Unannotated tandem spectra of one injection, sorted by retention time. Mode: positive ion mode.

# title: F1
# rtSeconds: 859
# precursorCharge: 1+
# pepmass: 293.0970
101.060=11
122.963=100
148.940=10
197.038=13

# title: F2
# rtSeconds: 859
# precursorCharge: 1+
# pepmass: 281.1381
57.005=78
68.964=50
73.012=59
81.034=45
83.075=43
91.053=51
95.121=59
107.004=45
135.146=78
149.011=39
150.060=62
151.028=100
264.971=44
267.060=93

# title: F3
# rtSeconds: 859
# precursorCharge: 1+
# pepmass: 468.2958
104.055=19
140.970=7
184.045=100
257.206=12
450.407=5

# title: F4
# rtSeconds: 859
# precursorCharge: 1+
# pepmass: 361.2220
56.945=9
69.099=4
71.074=5
109.074=7
120.963=5
129.054=100
133.094=6
139.009=8
146.983=5
163.044=7
164.040=6
185.008=52
301.095=11
343.262=15

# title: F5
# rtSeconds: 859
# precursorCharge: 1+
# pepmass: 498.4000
56.987=45
71.041=62
83.082=50
84.940=99
88.955=93
102.121=32
123.110=33
133.179=93
177.161=36
183.914=44
195.083=100
202.016=47
283.238=40
445.370=39

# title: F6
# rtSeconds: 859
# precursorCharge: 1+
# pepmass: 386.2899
119.055=100
135.061=14
221.083=5
222.020=5
225.017=9
226.039=13
235.122=6
240.016=5
300.020=4
369.156=5

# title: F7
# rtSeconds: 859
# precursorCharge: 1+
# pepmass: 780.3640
88.073=5
142.035=79
178.012=6
184.063=5
309.205=4
313.267=4
565.172=100
621.349=41
662.414=4
691.399=5

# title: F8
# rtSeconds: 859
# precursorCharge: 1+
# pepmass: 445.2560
71.039=8
73.095=24
91.073=25
139.056=9
148.997=21
166.971=18
185.076=17
186.075=8
203.117=54
204.075=38
224.980=8
241.014=7
340.977=17
359.030=100

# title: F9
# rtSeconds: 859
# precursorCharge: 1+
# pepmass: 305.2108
56.962=16
69.021=16
81.010=16
95.083=26
109.083=29
112.062=16
123.075=23
133.096=19
135.005=28
137.100=15
163.969=100
164.946=23
259.183=17
287.230=35

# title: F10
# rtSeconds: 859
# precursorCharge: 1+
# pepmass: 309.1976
57.008=12
68.987=7
72.980=16
91.000=14
111.008=5
195.138=5
199.037=7
221.077=79
225.105=41
226.989=8
239.028=100
251.145=8
255.010=29
293.179=12

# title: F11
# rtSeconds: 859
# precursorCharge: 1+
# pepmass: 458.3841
70.928=27
88.117=98
89.108=44
109.024=45
119.055=89
123.023=32
135.111=33
152.937=52
165.012=31
181.068=75
199.044=59
203.145=100
311.237=27
387.291=50

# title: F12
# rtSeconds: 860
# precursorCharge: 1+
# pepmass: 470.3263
87.076=19
88.965=34
104.132=70
105.143=27
119.120=32
123.099=23
184.005=100
184.962=44
186.075=47
227.237=25
417.159=28
435.229=19
452.284=38
453.242=20

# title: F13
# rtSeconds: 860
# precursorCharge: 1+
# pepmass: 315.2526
57.007=16
81.042=9
85.097=12
102.098=52
116.124=27
123.132=17
140.081=8
159.088=15
176.008=23
203.049=10
203.976=8
216.098=100
260.090=11
298.233=10

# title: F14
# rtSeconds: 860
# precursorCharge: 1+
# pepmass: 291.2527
56.952=82
71.081=40
85.052=100
89.058=43
95.039=39
109.073=38
121.049=74
123.028=83
135.060=25
215.263=27
245.188=28
249.203=49
255.237=46
273.165=66

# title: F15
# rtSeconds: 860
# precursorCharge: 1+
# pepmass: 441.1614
56.984=4
89.104=11
99.049=100
119.047=22
123.110=5
133.048=12
181.054=6
183.978=5
315.101=7
352.137=38
423.224=7

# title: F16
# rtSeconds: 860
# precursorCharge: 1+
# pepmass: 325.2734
56.962=42
81.056=28
83.067=22
95.077=22
97.031=30
107.071=18
109.113=23
123.078=21
135.157=19
164.989=22
209.084=18
213.105=50
269.117=100
307.271=80

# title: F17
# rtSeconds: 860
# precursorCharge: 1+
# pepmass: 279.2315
56.982=22
58.026=7
148.985=100
149.978=89

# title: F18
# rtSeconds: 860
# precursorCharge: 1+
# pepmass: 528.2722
70.995=15
85.064=18
89.114=100
102.085=20
103.102=25
114.089=13
117.023=11
119.115=14
133.073=90
177.059=52
371.073=21
371.449=10
387.305=33
511.298=14

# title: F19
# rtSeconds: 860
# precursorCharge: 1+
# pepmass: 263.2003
56.971=62
66.997=40
68.988=48
81.007=78
95.081=92
109.080=61
121.100=42
122.983=53
133.099=100
147.077=41
161.013=53
221.159=63
235.093=40
245.162=85

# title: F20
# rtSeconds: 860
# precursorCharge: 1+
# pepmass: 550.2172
149.067=35
220.989=50
222.025=64
223.090=30
224.015=48
224.989=52
227.042=52
239.080=90
240.035=100
241.040=65
242.111=30
296.060=29
299.085=28
372.064=60

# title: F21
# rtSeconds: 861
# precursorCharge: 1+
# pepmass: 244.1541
54.973=74
56.975=6
72.937=24
82.993=100
103.021=4
111.898=9
120.966=10
129.944=9
157.927=6
159.945=43
188.027=8
215.972=19
226.157=9
233.964=5

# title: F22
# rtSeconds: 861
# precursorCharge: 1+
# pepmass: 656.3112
71.014=35
85.065=59
89.080=100
133.068=71
148.966=49
176.936=69
227.241=75
479.291=46
558.174=38
567.127=90
567.520=39
585.166=48
623.248=63
623.615=47

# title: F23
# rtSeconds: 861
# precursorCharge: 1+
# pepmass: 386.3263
119.096=100
135.072=14
222.032=6
225.063=10
226.095=12
239.096=4
240.057=6

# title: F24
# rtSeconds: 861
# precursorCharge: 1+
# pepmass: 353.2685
57.024=47
71.038=28
99.061=34
109.054=27
119.121=29
195.171=87
223.221=26
241.011=54
253.077=43
294.947=26
295.309=52
297.189=100
317.124=31
335.401=41

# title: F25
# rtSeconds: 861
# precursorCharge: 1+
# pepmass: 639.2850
333.116=8
369.165=13
509.050=25
509.439=10
510.974=8
526.126=7
527.135=26
531.357=6
565.253=52
565.572=7
583.262=100
602.157=6
621.146=74
621.543=23

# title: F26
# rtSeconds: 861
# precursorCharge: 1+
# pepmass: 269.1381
54.943=30
56.973=23
69.034=16
71.048=23
80.985=13
83.062=10
87.977=16
94.996=11
99.010=100
100.042=57
109.075=17
158.065=26
214.013=15
228.112=14

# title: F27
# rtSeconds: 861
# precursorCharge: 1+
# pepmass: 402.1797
99.010=100
99.941=34
125.035=22
149.036=26
221.083=26
222.020=42
224.988=72
226.073=68
227.120=21
238.988=28
240.060=42
295.134=26
296.078=58
299.961=33

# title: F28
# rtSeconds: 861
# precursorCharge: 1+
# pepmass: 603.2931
99.026=23
133.138=24
149.067=16
154.898=85
171.001=18
189.162=25
203.098=27
245.195=26
259.103=22
269.262=100
287.260=93
317.019=19
361.330=53
441.222=19

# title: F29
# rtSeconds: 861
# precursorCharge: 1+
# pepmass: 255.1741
54.978=23
56.965=46
68.978=26
71.100=19
81.069=35
83.031=23
95.045=32
97.075=24
123.102=18
157.105=37
171.069=36
195.039=21
199.071=100
213.098=30

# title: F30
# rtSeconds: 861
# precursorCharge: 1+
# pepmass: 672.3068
469.113=4
509.177=15
525.095=40
565.204=100
567.198=8
581.212=69
599.237=36
621.274=94
621.916=5
623.279=17
637.293=21
655.317=57

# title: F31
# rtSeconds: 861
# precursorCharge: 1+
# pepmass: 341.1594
67.034=7
72.999=95
81.075=12
91.025=86
95.091=17
98.988=100
109.082=7
175.064=8
229.141=8
281.184=8
284.140=7
285.096=31
305.211=10
325.046=38

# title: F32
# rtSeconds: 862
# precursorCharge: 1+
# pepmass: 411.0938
123.050=13
133.112=41
165.065=20
197.068=26
229.186=13
240.962=14
247.149=100
253.049=16
327.190=31
351.040=16
369.000=27
369.396=14
375.311=18
393.225=24

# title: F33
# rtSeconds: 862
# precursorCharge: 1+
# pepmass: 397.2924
59.978=15
85.042=100
119.069=8
135.019=5
144.100=5
237.244=5
339.277=10

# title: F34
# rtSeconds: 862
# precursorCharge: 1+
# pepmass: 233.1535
56.945=100
58.919=33
69.047=39
83.092=35
95.098=49
121.053=60
123.057=43
135.104=44
163.053=36
177.114=100
187.065=31
191.113=48
215.082=96
218.037=36

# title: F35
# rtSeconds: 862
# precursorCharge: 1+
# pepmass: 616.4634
71.087=35
85.111=32
87.003=16
89.028=100
102.060=14
133.138=95
177.050=18
229.161=16
241.033=9
273.312=9
315.976=14
318.258=10
478.338=9
598.165=15

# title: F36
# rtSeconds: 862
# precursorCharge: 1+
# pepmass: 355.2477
57.035=26
73.005=74
81.079=7
91.009=57
95.098=8
118.982=10
174.895=14
199.103=16
231.066=18
249.164=8
269.065=17
285.038=100
298.895=10
299.210=13

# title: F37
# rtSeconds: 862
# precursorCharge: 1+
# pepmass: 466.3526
85.026=100
141.073=91
145.102=51
179.103=67
324.318=58
324.935=71
360.918=89
362.914=97
392.946=83
393.372=89
399.791=49
448.168=52
448.510=49
449.228=51

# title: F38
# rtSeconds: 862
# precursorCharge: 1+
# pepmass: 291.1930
56.974=61
71.066=37
85.055=100
89.051=48
95.075=30
109.132=30
121.083=67
123.092=54
135.162=27
197.084=25
199.162=29
231.272=32
255.061=40
273.190=60

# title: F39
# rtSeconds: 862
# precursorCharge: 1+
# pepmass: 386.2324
72.968=22
84.990=19
91.015=30
135.093=55
149.061=28
221.068=32
222.084=39
225.077=99
225.999=100
239.030=33
240.093=48
296.081=24
299.975=24
369.131=28

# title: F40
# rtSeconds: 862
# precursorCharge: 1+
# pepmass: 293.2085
101.113=8
123.012=100
149.022=8
197.058=13

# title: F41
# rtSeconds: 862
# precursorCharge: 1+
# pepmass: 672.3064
469.011=7
469.994=6
510.132=10
525.197=11
526.127=31
565.305=15
566.247=92
581.384=5
582.287=63
600.272=24
622.347=100
624.341=17
638.367=16
656.295=54

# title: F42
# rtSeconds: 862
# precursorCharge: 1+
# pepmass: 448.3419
60.043=31
69.009=15
81.087=20
84.964=100
93.077=19
95.058=20
119.064=12
121.046=18
123.138=12
133.008=26
135.123=15
149.010=36
361.759=16
362.156=16

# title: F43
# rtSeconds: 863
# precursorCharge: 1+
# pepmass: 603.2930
81.081=23
121.127=23
133.092=37
154.958=100
189.093=32
203.051=29
260.112=46
269.244=73
270.293=88
287.247=74
288.261=90
317.138=30
362.234=71
390.460=45

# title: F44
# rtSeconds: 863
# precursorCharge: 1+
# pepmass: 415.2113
72.957=4
85.044=5
119.053=100
120.107=65
121.102=20
357.132=6
361.169=5
399.257=9

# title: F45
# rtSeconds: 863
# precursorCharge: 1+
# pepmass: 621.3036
89.104=7
132.990=9
154.939=6
269.303=7
278.161=4
287.274=8
337.015=5
361.285=18
377.097=4
393.072=5
509.180=40
565.271=100

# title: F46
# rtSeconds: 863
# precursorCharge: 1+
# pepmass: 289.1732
85.027=39
95.022=25
99.056=40
109.105=31
121.061=42
145.087=22
149.060=21
187.203=27
201.158=32
215.132=25
229.115=31
243.234=45
271.244=100
272.194=23

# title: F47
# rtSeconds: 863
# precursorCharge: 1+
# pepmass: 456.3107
71.005=7
85.046=7
88.083=100
89.033=6
100.122=9
123.160=7
133.120=13
165.001=6
306.296=9
315.258=8
385.246=8
403.292=14
421.096=9
439.223=8

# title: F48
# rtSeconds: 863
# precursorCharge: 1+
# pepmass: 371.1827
57.020=21
71.028=26
73.053=54
91.074=47
101.104=55
111.067=80
129.009=100
147.074=52
148.981=26
167.024=21
268.277=34
285.020=81
301.085=32
355.073=24

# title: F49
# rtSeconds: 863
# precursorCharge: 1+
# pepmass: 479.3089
80.983=45
102.094=68
123.094=65
149.023=48
202.075=100
222.105=41
227.046=63
240.140=41
284.150=61
285.066=55
297.017=41
298.108=38
372.059=44
384.717=54

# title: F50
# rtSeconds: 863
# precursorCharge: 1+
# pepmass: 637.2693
393.102=7
469.115=5
525.166=58
581.292=100

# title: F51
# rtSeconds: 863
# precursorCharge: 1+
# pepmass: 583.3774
102.109=64
123.138=50
216.084=60
284.908=35
295.158=22
297.043=71
298.231=53
375.737=56
383.370=43
432.734=23
476.325=100
485.237=24
527.282=25
565.181=27

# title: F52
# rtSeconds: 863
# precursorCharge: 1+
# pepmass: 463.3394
73.007=11
91.014=10
149.051=14
167.092=8
225.998=4
340.952=5
341.769=8
342.169=7
358.935=34
359.967=100
363.185=5
430.133=39
445.341=6
446.216=8

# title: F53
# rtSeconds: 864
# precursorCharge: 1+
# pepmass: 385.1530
72.943=20
91.081=25
119.087=33
120.083=19
148.976=33
151.025=17
166.912=18
223.148=32
225.004=70
226.082=24
226.928=100
239.023=28
241.036=49
301.019=37

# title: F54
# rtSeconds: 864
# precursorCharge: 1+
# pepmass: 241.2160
54.960=62
56.944=100
68.979=59
71.006=39
81.094=40
83.030=53
95.083=48
96.953=42
106.994=31
109.092=57
156.916=61
185.118=84
199.074=33
223.102=76

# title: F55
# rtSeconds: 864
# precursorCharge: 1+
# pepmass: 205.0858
54.976=10
57.020=29
118.948=12
121.011=13
121.992=25
135.035=13
146.072=12
148.916=58
149.955=100
163.956=35
164.946=30
178.029=20
188.125=12
191.068=21

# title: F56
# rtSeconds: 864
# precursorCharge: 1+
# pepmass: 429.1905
72.959=16
91.006=17
99.049=32
119.082=10
133.082=100
139.128=9
149.000=15
167.027=16
186.123=8
203.090=23
204.083=27
205.145=15
340.974=13
358.956=78

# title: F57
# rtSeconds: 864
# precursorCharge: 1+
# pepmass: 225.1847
56.961=20
68.996=13
71.012=6
79.038=15
81.056=38
83.062=8
95.040=12
104.961=100
109.081=14
123.156=5
147.028=14
155.003=6
196.955=7
207.102=6

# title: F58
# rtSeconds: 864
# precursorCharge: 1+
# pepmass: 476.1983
102.106=39
123.024=63
184.157=74
202.120=86
226.056=40
240.049=47
284.000=56
298.169=54
301.030=46
301.978=57
334.793=39
372.121=100
412.334=40
461.202=44

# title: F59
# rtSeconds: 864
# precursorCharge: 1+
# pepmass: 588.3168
85.103=9
89.000=23
101.103=8
119.157=100
133.005=28
135.073=8
159.021=7
245.235=7
289.136=13
399.343=18
463.899=7
525.413=7
570.351=13
571.481=12

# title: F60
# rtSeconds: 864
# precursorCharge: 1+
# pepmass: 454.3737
71.056=53
83.047=49
85.023=48
88.939=53
101.021=17
133.034=100
142.135=15
148.991=19
176.954=21
239.079=41
283.222=37
426.199=16
436.375=18
437.368=25

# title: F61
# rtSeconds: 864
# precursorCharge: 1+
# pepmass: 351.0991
81.006=30
95.030=40
101.119=100
102.130=41
109.026=44
123.135=63
133.089=36
148.932=42
202.105=42
219.146=33
227.933=37
295.133=58
309.123=45
333.202=79

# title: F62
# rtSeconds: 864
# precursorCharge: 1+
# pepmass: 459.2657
72.997=18
90.991=13
149.075=57
167.054=54
221.017=55
225.018=100
239.103=66
281.113=16
295.127=20
299.018=67
347.133=22
368.990=14
403.263=64
459.270=65

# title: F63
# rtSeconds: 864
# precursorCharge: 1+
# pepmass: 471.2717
89.076=44
104.054=99
105.005=79
120.998=32
132.903=59
184.107=100
185.052=58
186.045=46
277.254=25
283.086=36
328.978=38
330.964=28
453.118=36
453.537=27

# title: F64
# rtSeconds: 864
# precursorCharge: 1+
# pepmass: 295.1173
56.974=7
73.012=19
91.126=24
224.991=100
227.048=14

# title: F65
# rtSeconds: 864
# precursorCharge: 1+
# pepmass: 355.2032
57.010=18
69.020=6
72.975=52
85.003=6
91.076=63
97.041=7
119.051=8
174.969=13
231.073=13
249.218=9
269.050=13
285.000=100
299.209=17
337.273=8

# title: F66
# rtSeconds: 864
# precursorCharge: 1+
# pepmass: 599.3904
102.015=10
183.970=10
216.095=9
298.143=27
301.211=5
321.136=8
385.278=10
449.438=5
489.959=5
499.478=5
543.300=11
567.138=16
581.191=11
599.389=100

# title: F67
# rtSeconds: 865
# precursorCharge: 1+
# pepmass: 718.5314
71.094=30
83.006=29
85.075=36
87.009=14
89.017=100
117.073=7
131.151=12
133.021=89
176.881=13
177.228=14
202.040=13
405.084=9
467.461=8
503.268=8

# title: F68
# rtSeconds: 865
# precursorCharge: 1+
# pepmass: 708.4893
71.095=30
87.099=22
89.086=82
121.045=19
131.016=12
133.050=100
147.012=17
165.038=17
177.064=29
233.202=36
277.212=68
401.282=11
690.347=10
691.549=21

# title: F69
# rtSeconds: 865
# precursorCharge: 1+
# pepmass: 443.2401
73.060=6
123.139=6
148.980=17
165.016=5
167.063=13
203.130=7
221.036=46
239.160=59
284.978=5
299.013=21
301.085=9
331.172=6
355.052=11
443.236=100

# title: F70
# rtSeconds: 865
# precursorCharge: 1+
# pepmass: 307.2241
56.944=22
80.981=34
95.102=44
97.089=22
107.128=21
109.031=35
111.026=21
121.066=100
123.139=29
135.120=21
148.974=27
247.179=25
271.159=30
289.247=30

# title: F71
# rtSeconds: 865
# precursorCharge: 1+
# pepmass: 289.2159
56.965=19
68.979=12
81.052=13
83.106=8
95.043=14
97.045=8
99.047=8
109.052=14
127.096=12
133.066=8
135.093=7
235.241=11
270.147=18
271.129=100

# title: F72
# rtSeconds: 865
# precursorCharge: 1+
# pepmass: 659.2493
530.195=19
586.171=100
641.141=4
642.238=33

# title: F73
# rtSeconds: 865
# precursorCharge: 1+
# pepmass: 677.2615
397.324=4
437.147=4
471.104=14
471.542=6
603.206=6
619.246=17
621.209=9
629.240=4
645.295=90
659.346=5
677.264=100

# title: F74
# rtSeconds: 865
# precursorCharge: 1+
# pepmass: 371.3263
71.062=14
73.009=15
91.002=31
101.069=30
111.110=10
129.065=68
147.044=100
148.976=9
166.980=9
268.317=9
285.055=28
300.957=14
302.967=14
355.075=13

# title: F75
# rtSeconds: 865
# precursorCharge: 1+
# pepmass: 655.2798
452.911=9
509.280=23
510.080=20
527.085=12
565.311=100
566.180=38
568.128=51
583.206=45
600.175=58
603.202=9
621.407=60
622.374=26
624.275=33
639.296=33

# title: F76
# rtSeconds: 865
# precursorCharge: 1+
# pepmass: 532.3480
71.103=18
89.084=77
121.030=28
133.071=100
158.957=49
165.031=42
177.109=38
209.113=30
233.212=58
277.273=88
321.222=24
395.293=63
403.273=46
515.401=52

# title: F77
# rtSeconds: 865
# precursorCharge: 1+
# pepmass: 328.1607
56.942=9
69.087=6
72.939=8
85.039=6
91.083=7
98.985=16
123.143=8
221.084=85
224.848=18
225.167=15
234.029=6
238.977=100
268.194=7
328.158=81

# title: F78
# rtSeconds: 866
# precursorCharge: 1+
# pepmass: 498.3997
56.980=36
71.037=59
81.046=33
85.032=74
89.080=80
94.932=35
102.024=38
119.017=59
123.088=40
133.025=100
134.057=49
177.125=54
216.170=55
446.388=33

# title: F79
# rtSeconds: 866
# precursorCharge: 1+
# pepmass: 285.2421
57.029=73
68.972=44
71.020=40
81.042=60
83.087=51
84.065=42
94.978=39
98.973=59
109.077=41
142.142=41
143.077=41
144.031=39
267.233=57
269.025=100

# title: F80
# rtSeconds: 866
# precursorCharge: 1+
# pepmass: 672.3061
85.075=58
86.965=16
89.043=97
117.111=14
133.071=100
177.080=34
499.258=11
566.196=13
567.221=30
583.169=26
601.289=16
623.309=64
657.101=14
657.472=25

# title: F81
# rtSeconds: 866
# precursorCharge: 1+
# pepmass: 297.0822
54.989=26
56.967=39
69.019=25
71.089=25
72.934=29
91.032=44
95.101=29
226.021=56
226.974=62
228.077=100
242.174=33
280.249=46
282.105=37
283.906=50

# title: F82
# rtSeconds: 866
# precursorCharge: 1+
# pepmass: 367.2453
57.000=59
58.927=60
85.011=25
197.064=77
203.160=30
211.094=22
226.015=41
244.049=64
253.191=45
293.144=45
307.127=33
309.232=100
311.251=43
349.170=53

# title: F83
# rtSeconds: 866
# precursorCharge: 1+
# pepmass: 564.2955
111.107=5
119.107=29
120.067=10
133.103=100
134.010=39
279.133=19
280.036=19
336.960=4
414.339=19
509.186=15

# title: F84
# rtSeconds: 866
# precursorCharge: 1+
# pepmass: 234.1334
54.892=7
70.967=6
83.020=8
89.005=10
93.090=6
101.076=12
111.047=43
121.970=6
147.029=8
155.074=56
173.122=68
199.050=9
217.058=85
234.130=100

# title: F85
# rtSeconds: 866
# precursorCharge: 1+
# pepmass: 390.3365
57.018=35
71.043=76
89.106=40
95.068=42
97.131=46
123.058=39
133.043=74
223.112=51
224.128=70
225.170=41
226.057=44
299.927=49
334.158=36
355.098=100

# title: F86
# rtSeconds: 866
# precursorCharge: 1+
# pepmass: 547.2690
119.070=100
133.034=18

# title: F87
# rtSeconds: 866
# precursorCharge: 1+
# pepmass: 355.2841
56.933=21
73.071=61
91.066=54
95.121=14
97.058=8
119.062=8
122.984=8
165.121=9
175.085=18
231.120=23
249.194=10
268.966=17
284.977=100
299.194=16

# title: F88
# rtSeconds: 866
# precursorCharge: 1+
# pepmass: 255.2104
56.992=54
69.007=38
81.113=24
83.023=33
95.086=33
97.027=24
109.091=32
135.088=25
157.039=25
171.024=33
173.107=28
185.047=24
195.165=25
199.121=100

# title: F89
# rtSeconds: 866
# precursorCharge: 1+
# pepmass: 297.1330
56.994=24
72.994=26
83.054=15
91.031=21
95.118=15
121.044=16
133.037=30
225.034=41
226.120=15
227.035=100
241.115=41
279.174=17
281.019=28
283.013=29

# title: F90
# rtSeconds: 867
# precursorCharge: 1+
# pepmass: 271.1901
55.003=28
56.913=39
68.963=25
71.025=21
81.061=19
83.100=30
88.016=29
91.013=30
99.060=100
100.050=40
109.095=20
158.114=31
214.061=29
252.255=20

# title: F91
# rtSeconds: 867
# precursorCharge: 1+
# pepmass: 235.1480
56.913=100
80.953=7
83.065=5
91.117=14
95.053=12
105.116=8
109.079=8
119.020=6
121.150=5
122.973=6
135.095=6
161.107=5
179.051=89
217.183=9

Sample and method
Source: Homo sapiens
MS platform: Orbitrap Eclipse
Sample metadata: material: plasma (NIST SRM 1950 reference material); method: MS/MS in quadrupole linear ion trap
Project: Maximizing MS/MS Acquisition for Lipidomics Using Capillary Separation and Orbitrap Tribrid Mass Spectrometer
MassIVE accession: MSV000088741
